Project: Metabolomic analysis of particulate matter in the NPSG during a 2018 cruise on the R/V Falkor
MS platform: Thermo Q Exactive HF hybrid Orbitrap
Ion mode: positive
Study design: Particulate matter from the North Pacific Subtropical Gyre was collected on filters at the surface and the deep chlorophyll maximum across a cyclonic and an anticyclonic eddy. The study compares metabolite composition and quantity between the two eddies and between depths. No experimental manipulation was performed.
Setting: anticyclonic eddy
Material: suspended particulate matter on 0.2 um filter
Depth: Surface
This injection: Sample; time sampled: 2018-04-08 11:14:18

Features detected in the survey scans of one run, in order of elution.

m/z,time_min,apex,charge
133.968,9.63,6.6e4,-
305.908,9.63,6.4e4,-
120.066,9.63,4.7e4,-
275.956,9.64,1.8e5,-
269.105,9.64,1.8e5,-
296.882,9.64,6.8e4,-
277.953,9.66,2.0e5,1
261.984,9.66,1.5e5,-
294.885,9.66,1.3e5,-
292.888,9.66,7.8e4,-
236.971,9.66,6.1e4,-
401.827,9.66,5.9e4,-
93.022,9.66,5.4e4,-
185.031,9.67,2.7e5,-
218.960,9.67,1.9e5,-
202.041,9.67,1.8e5,-
216.963,9.67,1.7e5,-
232.941,9.67,1.4e5,-
144.004,9.67,1.1e5,-
234.938,9.67,1.1e5,-
234.974,9.67,8.0e4,-
262.950,9.67,6.5e4,-
161.033,9.67,6.1e4,-
274.954,9.67,6.0e4,-
197.096,9.67,5.6e4,-
148.043,9.67,5.6e4,-
275.964,9.67,5.0e4,-
142.007,9.69,3.6e5,-
242.987,9.69,1.8e5,-
256.987,9.69,1.5e5,-
99.980,9.69,1.3e5,-
217.008,9.69,1.2e5,-
244.984,9.69,1.2e5,-
286.976,9.69,1.0e5,-
258.984,9.69,8.6e4,-
273.967,9.69,7.0e4,-
219.005,9.69,6.6e4,-
244.018,9.69,6.5e4,-
210.076,9.69,6.5e4,-
117.991,9.69,5.6e4,-
101.978,9.69,5.2e4,-
90.055,9.70,2.4e5,-
216.972,9.70,2.2e5,-
145.001,9.70,1.2e5,-
202.992,9.70,1.0e5,-
180.999,9.70,7.8e4,-
173.948,9.70,5.9e4,-
256.001,9.70,5.8e4,-
288.974,9.70,5.8e4,-
85.065,9.70,5.4e4,-
86.072,9.70,4.9e4,-
360.202,9.70,4.6e4,-
190.107,9.72,2.1e5,-
156.077,9.72,1.4e5,-
250.128,9.72,8.6e4,-
139.972,9.72,6.8e4,-
192.138,9.72,6.1e4,-
194.085,9.72,5.3e4,-
227.018,9.74,2.6e5,-
232.984,9.74,9.1e4,-
109.076,9.74,5.8e4,-
223.096,9.74,5.0e4,-
227.295,9.74,4.9e4,-
153.102,9.74,4.7e4,-
106.038,9.74,4.5e4,-
140.004,9.75,3.2e5,-
111.069,9.75,2.3e5,-
83.015,9.75,1.9e5,-
396.970,9.75,1.3e5,-
185.081,9.75,1.1e5,-
230.139,9.75,1.1e5,-
60.058,9.75,9.6e4,-
352.980,9.75,8.2e4,-
169.050,9.75,6.0e4,-
97.040,9.75,5.6e4,-
178.083,9.75,5.2e4,-
175.112,9.75,5.1e4,-
350.017,9.75,4.5e4,-
241.019,9.77,3.1e5,-
126.022,9.77,2.5e5,-
206.102,9.77,1.6e5,-
437.997,9.77,1.4e5,-
271.008,9.77,1.4e5,-
220.118,9.77,1.1e5,-
233.981,9.77,1.1e5,-
269.175,9.77,9.2e4,-
142.002,9.77,8.0e4,-
414.980,9.77,7.4e4,-
292.139,9.77,7.0e4,-
498.950,9.77,6.9e4,-
341.196,9.77,6.5e4,-
257.102,9.77,5.8e4,-
209.154,9.77,5.8e4,-
177.091,9.77,5.5e4,-
129.066,9.77,5.5e4,-
131.082,9.77,5.3e4,-
253.965,9.77,5.2e4,-
143.070,9.77,4.3e4,-
179.054,9.78,1.6e5,-
250.111,9.78,6.9e4,-
398.968,9.78,6.1e4,-
272.186,9.78,4.7e4,-
303.119,9.80,1.9e5,-
130.047,9.80,1.2e5,-
284.988,9.80,1.2e5,-
60.058,9.80,1.1e5,-
169.122,9.80,8.4e4,-
95.049,9.80,8.0e4,-
167.071,9.80,5.3e4,-
272.149,9.80,5.1e4,-
278.212,9.80,5.0e4,-
501.914,9.80,4.9e4,-
106.065,9.80,4.8e4,-
313.143,9.80,4.6e4,-
199.006,9.81,2.3e5,-
202.180,9.81,2.3e5,-
212.986,9.81,9.3e4,-
438.998,9.81,7.6e4,-
214.107,9.81,6.2e4,-
299.149,9.81,6.0e4,-
254.999,9.81,5.8e4,-
454.961,9.81,4.8e4,-
126.091,9.81,4.5e4,-
165.051,9.83,3.6e5,-
231.983,9.83,3.3e5,-
201.039,9.83,2.9e5,-
192.069,9.83,7.0e4,-
206.078,9.83,6.7e4,-
147.984,9.83,5.5e4,-
184.057,9.83,5.1e4,-
251.128,9.83,5.1e4,-
203.092,9.83,4.2e4,-
240.998,9.84,1.5e5,-
275.071,9.84,1.1e5,-
270.011,9.84,1.1e5,-
147.113,9.84,5.2e4,-
224.037,9.86,5.8e4,-
146.092,9.87,3.2e5,-
226.021,9.87,2.5e5,-
143.011,9.87,1.5e5,-
185.026,9.87,1.1e5,-
197.154,9.87,7.3e4,-
140.067,9.87,7.0e4,-
218.102,9.87,5.9e4,-
496.917,9.87,5.4e4,-
279.001,9.87,5.1e4,-
192.102,9.89,6.9e4,-
96.958,9.89,5.7e4,-
199.133,9.89,5.0e4,-
112.051,9.90,4.4e4,-
99.045,9.93,2.7e5,-
202.107,9.93,1.2e5,-
168.066,9.95,3.7e5,-
211.133,9.95,2.6e5,-
91.055,9.95,2.3e5,-
210.072,9.95,1.4e5,-
111.044,9.95,1.3e5,-
264.144,9.95,9.1e4,-
161.096,9.95,7.8e4,-
172.097,9.95,7.1e4,-
95.049,9.95,7.0e4,-
273.133,9.95,6.4e4,-
366.212,9.95,5.9e4,-
184.038,9.95,5.2e4,-
152.047,9.95,5.1e4,-
122.072,9.95,5.0e4,-
227.212,9.95,5.0e4,-
410.238,9.95,4.5e4,-
332.083,9.96,1.7e5,-
139.112,9.96,1.7e5,-
107.086,9.96,1.5e5,-
181.170,9.96,1.5e5,-
276.144,9.96,1.4e5,-
215.128,9.96,1.4e5,-
212.128,9.96,1.3e5,-
171.076,9.96,1.2e5,-
350.217,9.96,1.2e5,-
209.117,9.96,1.2e5,-
146.081,9.96,1.1e5,-
182.044,9.96,9.8e4,-
121.065,9.96,7.9e4,-
148.106,9.96,7.5e4,-
294.191,9.96,7.1e4,-
160.012,9.96,6.2e4,-
394.243,9.96,6.1e4,-
406.243,9.96,6.1e4,-
311.185,9.96,5.5e4,-
295.190,9.96,5.5e4,-
272.186,9.96,5.1e4,-
106.065,9.96,5.1e4,-
266.160,9.96,5.0e4,-
330.191,9.96,4.6e4,-
362.217,9.98,1.6e5,-
155.070,9.98,1.5e5,-
380.228,9.98,1.5e5,-
154.086,9.98,1.1e5,-
253.143,9.98,1.0e5,-
151.123,9.98,9.9e4,-
174.113,9.98,8.9e4,-
173.081,9.98,6.9e4,-
316.175,9.98,6.6e4,-
198.149,9.98,6.6e4,-
137.060,9.98,6.5e4,-
229.107,9.98,5.7e4,-
225.123,9.98,5.7e4,-
360.202,9.98,5.4e4,-
226.107,9.98,5.1e4,-
166.082,9.98,5.1e4,-
335.189,9.98,4.9e4,-
261.133,9.98,4.8e4,-
113.060,9.99,2.4e5,-
165.064,9.99,1.8e5,-
348.202,9.99,1.3e5,-
274.165,9.99,1.2e5,-
143.067,9.99,9.9e4,-
149.096,9.99,9.8e4,-
156.102,9.99,9.1e4,-
291.068,9.99,7.5e4,-
138.055,9.99,5.1e4,-
422.238,9.99,4.8e4,-
203.091,9.99,4.7e4,-
153.055,10.01,1.3e5,-
81.070,10.01,9.0e4,-
85.065,10.01,6.3e4,-
140.082,10.01,5.9e4,-
232.118,10.01,5.3e4,-
315.180,10.01,5.1e4,-
113.096,10.01,4.4e4,-
392.228,10.04,1.4e5,-
282.118,10.04,1.1e5,-
85.029,10.04,8.6e4,-
241.107,10.04,7.9e4,-
338.217,10.04,5.0e4,-
175.112,10.04,4.7e4,-
360.150,10.05,3.5e5,1
137.096,10.05,3.1e5,-
204.123,10.05,2.3e5,-
377.133,10.05,1.9e5,-
125.060,10.05,1.9e5,-
365.093,10.05,1.3e5,-
324.202,10.05,1.2e5,-
371.187,10.05,8.8e4,-
302.160,10.05,7.8e4,-
408.223,10.05,7.2e4,-
368.228,10.05,6.9e4,-
127.039,10.05,6.2e4,-
337.153,10.05,5.7e4,-
365.105,10.05,5.5e4,-
168.044,10.07,1.4e5,-
218.139,10.07,1.1e5,-
245.138,10.07,5.9e4,-
151.070,10.07,5.8e4,-
299.149,10.07,5.7e4,-
313.143,10.07,5.6e4,-
246.134,10.07,5.5e4,-
391.284,10.07,5.5e4,-
222.149,10.07,4.8e4,-
139.972,10.07,4.3e4,-
223.096,10.07,4.2e4,-
102.046,10.08,4.7e4,-
377.146,10.10,9.5e4,-
239.164,10.10,6.3e4,-
285.030,10.10,6.0e4,-
216.123,10.12,1.1e5,-
138.055,10.12,4.3e4,-
140.107,10.15,5.3e4,-
145.050,10.16,5.6e4,-
225.207,10.19,8.7e4,-
275.149,10.19,5.1e4,-
153.074,10.21,9.7e4,-
95.049,10.21,8.0e4,-
60.058,10.21,7.8e4,-
105.074,10.21,5.6e4,-
160.012,10.21,4.9e4,-
325.201,10.21,4.7e4,-
244.191,10.21,4.6e4,-
198.113,10.21,4.2e4,-
86.061,10.22,2.1e5,-
126.091,10.22,5.2e4,-
82.053,10.22,4.3e4,-
251.128,10.24,6.9e4,-
378.249,10.24,4.7e4,-
299.149,10.24,4.6e4,-
112.051,10.24,4.3e4,-
313.164,10.25,5.5e4,-
390.212,10.25,5.3e4,-
149.060,10.25,5.0e4,-
287.149,10.25,4.4e4,-
295.190,10.25,4.2e4,-
87.045,10.27,1.2e5,-
177.127,10.27,8.3e4,-
137.060,10.27,4.9e4,-
418.243,10.28,5.8e4,-
331.175,10.28,5.4e4,-
311.185,10.28,4.3e4,-
95.049,10.30,8.2e4,-
322.186,10.33,1.5e5,-
207.073,10.33,9.9e4,-
160.097,10.33,6.6e4,-
231.123,10.33,5.9e4,-
360.201,10.33,5.5e4,-
169.046,10.33,5.4e4,-
267.976,10.33,5.1e4,-
119.069,10.33,4.6e4,-
290.269,10.33,4.4e4,-
289.165,10.33,4.4e4,-
103.087,10.33,4.2e4,-
151.087,10.34,1.1e5,-
158.154,10.34,8.9e4,-
223.096,10.34,4.6e4,-
167.143,10.34,4.4e4,-
84.081,10.34,4.2e4,-
131.082,10.36,4.6e4,-
304.212,10.37,4.6e4,-
118.062,10.39,1.5e5,-
60.058,10.39,7.5e4,-
172.133,10.39,5.1e4,-
229.107,10.39,5.0e4,-
175.112,10.39,5.0e4,-
141.014,10.39,4.5e4,-
266.160,10.39,4.4e4,-
227.293,10.39,4.2e4,-
106.050,10.40,1.6e5,-
396.037,10.40,6.2e4,-
350.181,10.40,6.1e4,-
232.118,10.40,5.7e4,-
88.040,10.40,5.4e4,-
354.939,10.40,5.3e4,-
149.132,10.40,5.2e4,-
177.091,10.40,5.2e4,-
390.248,10.40,5.0e4,-
152.082,10.40,4.4e4,-
239.139,10.42,1.8e5,-
180.062,10.42,1.3e5,-
222.149,10.42,5.5e4,-
258.170,10.42,4.4e4,-
166.082,10.43,6.1e4,-
179.143,10.43,5.7e4,-
173.081,10.43,5.3e4,-
191.107,10.43,4.9e4,-
106.038,10.43,4.7e4,-
219.989,10.45,4.9e4,-
288.180,10.46,1.2e5,-
76.040,10.46,1.1e5,-
258.134,10.46,8.5e4,-
368.098,10.46,6.6e4,-
325.201,10.46,4.7e4,-
143.070,10.46,4.6e4,-
450.270,10.46,4.2e4,-
95.049,10.48,7.2e4,-
199.133,10.48,6.5e4,-
434.238,10.48,4.7e4,-
183.078,10.49,4.5e4,-
272.185,10.51,5.1e4,-
95.049,10.57,7.6e4,-
414.980,10.57,5.0e4,-
138.055,10.58,5.9e4,-
153.102,10.58,5.6e4,-
184.105,10.58,4.4e4,-
391.284,10.60,5.3e4,-
200.008,10.60,4.5e4,-
94.546,10.61,3.8e5,-
364.196,10.61,7.0e4,-
160.012,10.61,6.2e4,-
206.078,10.61,5.6e4,-
152.107,10.63,8.8e4,-
397.972,10.63,6.3e4,-
154.005,10.63,5.2e4,-
160.097,10.63,4.7e4,-
308.990,10.63,4.5e4,-
259.118,10.63,4.5e4,-
127.112,10.63,4.3e4,-
244.191,10.63,4.2e4,-
411.989,10.64,1.3e5,-
184.057,10.64,5.7e4,-
332.170,10.64,5.7e4,-
226.107,10.64,5.0e4,-
275.149,10.64,4.9e4,-
434.238,10.64,4.3e4,-
169.046,10.64,4.2e4,-
88.113,10.66,1.3e5,-
259.008,10.66,5.9e4,-
140.107,10.66,5.1e4,-
290.269,10.66,5.0e4,-
227.212,10.66,4.7e4,-
315.180,10.66,4.5e4,-
95.049,10.67,7.5e4,-
348.070,10.67,4.3e4,-
360.238,10.69,5.6e4,-
498.950,10.69,4.2e4,-
176.103,10.70,9.2e4,-
200.994,10.70,5.1e4,-
225.123,10.72,5.4e4,-
159.077,10.73,8.9e4,-
95.049,10.73,6.5e4,-
167.061,10.73,4.9e4,-
261.133,10.73,4.8e4,-
242.139,10.75,6.9e4,-
335.189,10.75,4.4e4,-
390.248,10.75,4.3e4,-
